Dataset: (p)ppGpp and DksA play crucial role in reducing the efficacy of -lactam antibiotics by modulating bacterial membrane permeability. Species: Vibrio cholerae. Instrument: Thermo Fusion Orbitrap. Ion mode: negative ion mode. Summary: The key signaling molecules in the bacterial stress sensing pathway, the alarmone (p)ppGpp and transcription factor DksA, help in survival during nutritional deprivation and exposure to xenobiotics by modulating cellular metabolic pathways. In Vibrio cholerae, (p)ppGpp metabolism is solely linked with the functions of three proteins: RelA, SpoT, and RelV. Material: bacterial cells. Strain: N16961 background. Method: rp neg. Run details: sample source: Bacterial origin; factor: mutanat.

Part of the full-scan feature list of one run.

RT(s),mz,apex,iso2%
102,226.9275,3.4e3,-
104,192.9899,2.2e4,-
104,325.9593,1.7e4,-
104,92.0252,1.7e4,-
104,287.9964,1.7e4,-
104,260.9775,1.3e4,-
104,231.8714,1.3e4,-
104,171.0081,1.3e4,-
104,244.1304,8.1e3,-
104,415.9288,6.6e3,-
104,194.9884,5.2e3,-
104,309.8702,3.8e3,-
104,112.0231,3.8e3,-
104,372.9315,3.8e3,-
106,229.8743,3.6e4,-
106,279.9539,2.6e4,-
106,173.0091,2.5e4,-
106,220.0089,2.4e4,-
106,181.0367,2.4e4,-
106,213.0129,2.3e4,-
106,347.9413,2.3e4,-
106,101.9408,1.0e4,-
106,277.8769,9.3e3,-
106,252.9003,8.9e3,-
106,234.9562,8.8e3,-
106,332.9768,8.4e3,-
106,292.9883,8.4e3,-
106,286.0560,8.0e3,-
106,236.9564,7.9e3,-
106,277.9677,7.2e3,-
106,393.9467,6.7e3,-
106,213.8732,5.9e3,-
106,231.9436,5.8e3,-
106,327.8774,4.1e3,-
106,227.9603,4.0e3,-
106,174.8871,4.0e3,-
106,250.9211,3.8e3,-
108,267.8481,3.5e4,-
108,243.0988,2.5e4,-
108,288.8770,1.5e4,-
108,185.9939,1.4e4,-
108,325.8624,1.3e4,-
108,290.8741,1.2e4,49
108,223.8396,9.5e3,-
108,178.0734,7.6e3,-
108,177.0404,6.6e3,-
108,219.9313,6.1e3,-
108,220.8453,5.6e3,-
108,135.0501,5.0e3,-
108,437.8313,4.0e3,-
109,163.9134,4.5e3,-
109,244.9856,3.4e3,-
111,256.8934,1.3e4,-
111,362.8756,1.2e4,-
111,146.9340,5.3e3,-
111,378.9186,5.0e3,-
111,118.9326,5.0e3,-
111,304.8696,3.1e3,-
111,241.9115,2.6e3,-
113,275.8453,3.2e4,-
113,277.9369,2.3e4,-
113,252.9968,1.8e4,-
113,337.8536,1.4e4,-
113,248.9834,1.4e4,-
113,244.9618,1.3e4,-
113,355.9143,9.7e3,-
113,214.9286,9.3e3,-
113,395.9012,7.6e3,-
113,302.8989,6.5e3,-
113,228.0490,6.3e3,-
113,267.9689,6.2e3,-
113,377.8962,6.2e3,-
113,295.9050,6.2e3,-
113,288.1203,5.3e3,-
113,240.8764,5.3e3,-
113,234.9626,5.1e3,-
113,231.0987,4.8e3,-
113,312.9493,4.8e3,-
113,190.8883,4.3e3,-
113,402.9951,4.2e3,-
113,370.8863,4.1e3,-
113,74.0245,4.1e3,-
113,192.9588,3.3e3,-
115,192.9288,4.0e4,-
115,277.8424,3.2e4,-
115,172.9622,2.6e4,-
115,250.9787,2.5e4,-
115,335.8567,2.3e4,-
115,161.0091,1.7e4,-
115,231.0147,1.7e4,-
115,296.9149,1.6e4,-
115,327.9138,1.6e4,-
115,285.8741,1.6e4,-
115,133.0505,1.4e4,-
115,272.9609,1.1e4,-
115,146.9613,1.1e4,-
115,279.8395,1.0e4,-
115,287.8712,8.9e3,-
115,276.9784,8.6e3,-
115,326.9608,8.3e3,-
